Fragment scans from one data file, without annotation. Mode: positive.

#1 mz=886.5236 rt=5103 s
data = {827.4801: 86, 819.5317: 253, 818.5293: 999, 759.4603: 59, 703.4874: 42, 635.4620: 62, 610.6217: 59, 594.3318: 44, 168.0095: 44}

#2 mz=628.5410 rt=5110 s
data = {569.3557: 57, 453.3694: 406, 281.2455: 269, 263.2329: 42, 199.0208: 999, 181.0088: 71, 135.1173: 54, 125.1345: 63, 107.0855: 45, 97.1008: 43, 83.0855: 44}

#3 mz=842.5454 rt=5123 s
data = {824.5740: 230, 806.5660: 99, 784.4619: 118, 783.4536: 463, 659.4678: 104, 184.0730: 999, 86.0956: 125}

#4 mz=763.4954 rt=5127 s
data = {696.5067: 183, 695.5083: 999, 636.4366: 215, 512.4411: 42, 184.0706: 54}

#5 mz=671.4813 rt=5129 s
data = {671.4827: 999, 668.3469: 44, 625.5058: 18, 613.3815: 35, 489.3437: 17, 391.2441: 36, 357.3529: 54, 355.2758: 13, 340.2886: 16, 335.2610: 26, 317.7771: 17, 317.1793: 55, 281.2393: 14, 260.2105: 27, 230.9810: 30, 184.0715: 320, 165.0867: 32, 146.9805: 41, 123.0400: 14, 120.0878: 43, 86.0981: 14, 79.0527: 13}

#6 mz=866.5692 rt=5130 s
data = {866.5774: 352, 848.5742: 41, 807.4984: 44, 799.5546: 52, 798.5520: 999, 796.5538: 52, 743.4703: 59, 739.4803: 75, 596.0056: 41, 184.0728: 329}

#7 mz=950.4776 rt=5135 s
data = {950.4799: 999, 932.5543: 27, 918.4401: 34, 916.0025: 45, 891.3866: 35, 882.5840: 94, 828.1669: 45, 798.1652: 28, 797.5529: 64, 796.5460: 667, 737.4669: 124, 728.4748: 30, 678.5024: 40, 633.5500: 39, 618.3286: 81, 613.4694: 124, 613.4081: 28, 353.2683: 51, 145.0998: 69, 86.0953: 44}

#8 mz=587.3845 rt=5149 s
data = {587.3848: 999, 570.4641: 13, 569.4476: 30, 547.0883: 11, 528.3344: 16, 503.4444: 16, 495.4107: 15, 495.3151: 20, 481.3081: 13, 449.2807: 29, 443.1703: 12, 435.1111: 19, 399.3538: 19, 397.3372: 11, 389.0049: 18, 383.3210: 10, 376.3202: 23, 356.2336: 13, 311.2487: 16, 309.2548: 10, 295.1897: 14, 281.0485: 24, 259.2031: 13, 217.1915: 18, 215.1819: 10, 193.1185: 15, 191.1762: 12, 190.9707: 14, 175.1448: 17, 160.0848: 13, 159.1142: 14, 149.1299: 17, 145.0975: 23, 130.0767: 26, 124.0802: 26, 121.1024: 21}

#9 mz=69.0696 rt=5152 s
data = {41.0391: 999}

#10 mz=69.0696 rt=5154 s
data = {42.0604: 51, 42.0351: 999, 41.0392: 481}

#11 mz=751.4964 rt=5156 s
data = {684.5093: 76, 683.5052: 999, 624.4340: 122, 500.4356: 42, 337.2755: 54, 184.0732: 219}

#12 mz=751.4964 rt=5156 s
data = {751.5001: 140, 719.9973: 54, 684.5114: 313, 683.5056: 999, 625.4313: 46, 624.4381: 274, 500.4451: 50, 185.0722: 51, 184.0732: 253}

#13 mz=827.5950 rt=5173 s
data = {827.5999: 338, 810.5814: 66, 810.4996: 46, 809.5853: 640, 185.0756: 142, 184.0725: 999, 86.0955: 44}

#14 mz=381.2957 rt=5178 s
data = {381.2967: 999, 350.2202: 93, 313.0846: 131, 307.2493: 25, 307.2060: 346, 302.2039: 66, 280.1283: 244, 272.1129: 297, 268.0736: 173, 265.0475: 369, 264.7976: 70, 257.1913: 172, 255.0428: 167, 199.1435: 275, 191.1780: 82, 185.9921: 112, 185.0736: 168, 181.0820: 29, 173.0915: 312, 159.1094: 70, 151.1447: 277, 84.0872: 294, 81.0689: 312, 72.0786: 301}

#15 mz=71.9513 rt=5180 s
data = {71.9532: 693, 57.0585: 375, 55.9565: 224, 55.0544: 277, 44.1724: 88, 44.0504: 755, 42.0342: 999}

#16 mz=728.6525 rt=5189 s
data = {728.6508: 99, 709.5175: 48, 456.1984: 44, 301.2951: 101, 300.2885: 991, 283.2782: 157, 282.2773: 999, 185.0770: 90, 184.0716: 112, 166.0941: 41, 165.0909: 185, 151.0434: 54, 82.0727: 40, 81.0689: 64}

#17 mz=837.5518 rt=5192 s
data = {837.5435: 924, 820.5435: 136, 819.5687: 879, 804.5595: 56, 802.5167: 42, 780.1146: 41, 779.4742: 156, 778.4866: 173, 778.4504: 167, 702.4648: 54, 685.4945: 59, 669.3923: 327, 668.3750: 65, 655.4874: 49, 610.3203: 80, 609.2992: 56, 565.5942: 48, 513.5045: 79, 513.2309: 54, 448.0550: 69, 372.2069: 45, 315.2561: 47, 185.0780: 129, 184.0715: 999, 86.0967: 185}

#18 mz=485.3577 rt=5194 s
data = {485.3564: 999, 468.3420: 32, 467.4657: 45, 467.3495: 341, 404.3932: 20, 394.1372: 60, 369.2399: 40, 363.7887: 65, 361.2514: 22, 341.1830: 25, 325.0548: 80, 318.1088: 46, 313.2626: 33, 310.1070: 55, 219.0561: 20, 201.0512: 61, 199.1102: 81, 193.9992: 19, 184.0743: 35, 176.1518: 63, 173.0539: 76, 163.0691: 43, 121.0991: 81, 105.1070: 56, 88.1146: 47, 83.0832: 85, 74.0945: 111}

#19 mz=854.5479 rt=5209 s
data = {854.5575: 724, 836.5956: 178, 832.5554: 57, 830.9836: 90, 822.5566: 81, 822.4439: 70, 812.9739: 65, 811.4961: 72, 809.5088: 94, 808.4823: 125, 795.5090: 149, 795.4440: 51, 792.4368: 48, 767.9509: 50, 749.3732: 57, 711.8880: 51, 700.5364: 98, 698.5176: 68, 697.5107: 65, 672.5300: 53, 671.5190: 120, 621.4444: 105, 578.3824: 69, 549.7563: 55, 537.3391: 74, 517.3778: 78, 514.4476: 73, 493.2433: 105, 477.3095: 129, 409.1429: 127, 341.1211: 143, 229.0863: 55, 222.0883: 79, 218.8255: 160, 185.0770: 176, 184.0727: 999}

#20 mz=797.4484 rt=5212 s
data = {797.4496: 405, 780.5530: 538, 779.5750: 59, 779.4358: 43, 697.5074: 40, 528.7651: 48, 499.2647: 45, 496.3287: 61, 484.4494: 47, 305.9766: 181, 184.0725: 999, 86.0973: 84}

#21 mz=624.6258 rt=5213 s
data = {624.6329: 821, 607.5140: 321, 550.1758: 124, 547.5044: 186, 506.4273: 47, 445.4846: 193, 340.3615: 332, 311.3024: 107, 311.2827: 55, 306.2753: 349, 299.3719: 279, 282.2787: 338, 264.2627: 999, 177.1118: 288, 133.0867: 169, 131.0689: 50, 102.0978: 106, 95.0817: 135, 60.0446: 282}

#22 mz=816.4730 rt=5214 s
data = {816.4686: 72, 771.4590: 192, 770.7535: 42, 770.4640: 999, 726.4827: 73, 697.5084: 40, 686.3832: 42, 530.2145: 100, 514.2621: 66, 185.0754: 97, 184.0731: 191, 104.1064: 49}

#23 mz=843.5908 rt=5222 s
data = {843.5920: 992, 825.5795: 57, 797.4597: 45, 788.4854: 40, 785.4697: 135, 767.9627: 49, 670.2650: 51, 661.4707: 56, 634.4369: 63, 540.3079: 64, 504.3371: 53, 185.0735: 43, 184.0729: 999, 104.1063: 77, 87.0989: 46, 56.0492: 46}

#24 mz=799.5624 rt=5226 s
data = {799.5643: 293, 782.5626: 107, 781.5555: 258, 528.4404: 51, 275.0866: 53, 206.0543: 113, 185.0767: 94, 184.0722: 999}

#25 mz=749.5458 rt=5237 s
data = {749.5480: 658, 691.4246: 50, 391.2764: 44, 390.2767: 55, 360.2602: 77, 185.0761: 147, 184.0724: 999}

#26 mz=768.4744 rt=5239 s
data = {768.4756: 155, 701.4884: 231, 700.4876: 999, 641.4182: 161, 184.0735: 145, 146.9810: 111, 89.0580: 57, 57.0704: 53}

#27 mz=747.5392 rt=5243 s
data = {747.5410: 520, 724.0303: 162, 723.5488: 64, 688.4716: 157, 664.4604: 64, 635.4144: 74, 564.4713: 231, 390.2740: 266, 359.2535: 103, 357.2321: 47, 285.2081: 44, 267.2056: 79, 196.0936: 50, 184.0732: 999, 177.1081: 113, 169.0845: 83, 145.0856: 80, 104.1055: 180, 46.0663: 43}

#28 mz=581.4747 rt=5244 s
data = {563.4951: 752, 545.5266: 526, 545.4903: 772, 527.4800: 608, 516.4866: 509, 504.2028: 210, 434.3661: 62, 433.3557: 164, 431.3900: 67, 431.3218: 291, 391.3850: 730, 363.3188: 140, 331.2664: 217, 328.2375: 229, 325.2858: 251, 321.2695: 597, 302.2278: 120, 301.1995: 924, 291.2007: 484, 281.2467: 539, 275.2649: 70, 275.2316: 452, 247.2317: 205, 235.1633: 163, 223.2030: 107, 207.1367: 520, 180.1805: 496, 175.1913: 53, 175.1476: 999, 173.1314: 303, 163.1461: 273, 152.1127: 332, 104.1084: 410}

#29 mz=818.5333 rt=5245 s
data = {818.5264: 999, 801.6034: 33, 800.5740: 125, 787.2729: 40, 786.5959: 36, 784.5790: 143, 760.4949: 71, 759.4485: 525, 750.4978: 61, 701.5517: 192, 636.4778: 41, 635.4515: 89, 609.2628: 34, 503.2128: 79, 184.0723: 811, 146.9798: 77, 95.0883: 34, 86.0964: 340}

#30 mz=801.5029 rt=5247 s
data = {784.5860: 999, 755.4731: 75, 519.2640: 178, 283.9956: 75, 184.0724: 958, 86.0986: 51}

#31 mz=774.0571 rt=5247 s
data = {765.4745: 100, 748.4813: 217, 724.5364: 138, 724.5079: 239, 723.5306: 312, 715.4838: 107, 715.4216: 357, 698.4167: 173, 666.4583: 62, 632.5127: 267, 591.4319: 133, 554.6707: 121, 554.6025: 607, 521.5214: 107, 518.2474: 272, 502.3237: 377, 481.7766: 617, 464.2123: 51, 416.2769: 121, 416.2328: 63, 390.2748: 71, 385.2680: 646, 209.0543: 299, 184.0696: 999, 119.0832: 412}

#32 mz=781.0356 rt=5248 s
data = {759.4791: 45, 757.9297: 135, 723.5456: 157, 722.4813: 69, 540.4491: 65, 523.2627: 68, 521.2633: 152, 498.3852: 132, 495.2985: 64, 495.2486: 52, 491.1786: 54, 366.2016: 114, 338.1775: 81, 314.0909: 42, 184.0732: 999, 142.1848: 71, 131.1055: 170, 104.1048: 64, 45.0318: 42}

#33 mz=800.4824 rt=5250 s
data = {800.4821: 567, 783.5729: 163, 782.5712: 617, 766.5693: 83, 755.4800: 171, 754.4684: 105, 741.4392: 115, 725.5299: 44, 723.5365: 123, 701.5732: 44, 666.4712: 45, 589.4700: 42, 564.2648: 91, 522.2524: 66, 519.2607: 189, 518.2580: 280, 508.3497: 42, 495.7435: 42, 492.2357: 73, 409.3122: 57, 362.1519: 68, 335.1889: 59, 209.0497: 75, 195.0326: 68, 185.0786: 57, 184.0715: 999, 146.9796: 120, 86.0959: 119}

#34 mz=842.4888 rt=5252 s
data = {824.5895: 43, 824.5695: 48, 797.4777: 69, 796.4790: 487, 783.4911: 61, 662.4369: 60, 560.2613: 42, 514.2592: 42, 373.1365: 60, 184.0724: 999, 104.1087: 69, 81.0321: 45}

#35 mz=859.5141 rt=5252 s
data = {841.5815: 47, 839.4907: 43, 812.9672: 42, 800.5421: 85, 800.4858: 62, 791.5167: 63, 742.5254: 56, 724.5634: 68, 724.5400: 74, 723.5406: 999, 679.8640: 54, 664.4667: 126, 540.4786: 88, 510.4571: 75, 184.0702: 84, 146.9792: 54, 89.0593: 56}

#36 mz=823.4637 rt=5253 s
data = {823.4659: 414, 806.5674: 999, 765.5002: 300, 764.4877: 188, 641.5093: 104, 305.9757: 46, 184.0720: 942, 86.0960: 150}

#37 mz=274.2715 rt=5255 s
data = {274.2716: 999, 256.2586: 92, 225.0878: 13, 215.9425: 21, 212.2384: 36, 186.0746: 30, 183.9184: 14, 179.1158: 6, 179.0934: 42, 168.8644: 85, 167.0282: 34, 166.8707: 119, 165.8698: 80, 121.0278: 26, 106.0845: 47, 102.0902: 70, 70.0664: 62, 57.0695: 117}

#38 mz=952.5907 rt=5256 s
data = {906.5942: 131, 906.5037: 62, 885.6107: 210, 884.6024: 999, 662.6785: 40}

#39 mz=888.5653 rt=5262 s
data = {888.5651: 999, 870.6094: 32, 866.2980: 23, 849.5841: 38, 848.5652: 36, 842.5328: 53, 842.4274: 20, 832.5770: 38, 830.5044: 52, 829.8121: 44, 829.4884: 346, 828.5316: 48, 802.4933: 56, 800.5105: 19, 797.5154: 20, 789.4791: 24, 761.4720: 22, 754.4071: 28, 743.5489: 21, 743.4172: 53, 727.5063: 20, 705.5504: 41, 705.5110: 38, 687.4860: 25, 646.0594: 27, 599.4455: 26, 574.2858: 29, 546.5086: 19, 527.3625: 39, 520.5053: 38, 441.2864: 31, 327.2209: 34, 246.0804: 21, 184.0698: 36, 124.9983: 48, 86.0984: 169}

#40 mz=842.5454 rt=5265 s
data = {825.5909: 83, 824.5869: 140, 824.4500: 64, 810.6276: 40, 810.5978: 47, 806.5596: 75, 806.5147: 85, 797.4670: 65, 796.4752: 268, 784.4545: 158, 783.4606: 512, 782.5565: 303, 726.5099: 60, 689.4927: 56, 659.4641: 203, 644.4144: 73, 561.2338: 58, 560.2606: 40, 544.3380: 95, 543.3063: 63, 415.2189: 43, 321.0243: 72, 305.9816: 51, 289.9857: 54, 272.9758: 46, 207.1375: 77, 184.0719: 999}

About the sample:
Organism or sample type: Homo sapiens
Acquired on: 6545 Q-TOF LC/MS
Study: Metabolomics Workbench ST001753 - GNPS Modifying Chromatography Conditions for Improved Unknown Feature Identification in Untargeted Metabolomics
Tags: GNPS
Accession: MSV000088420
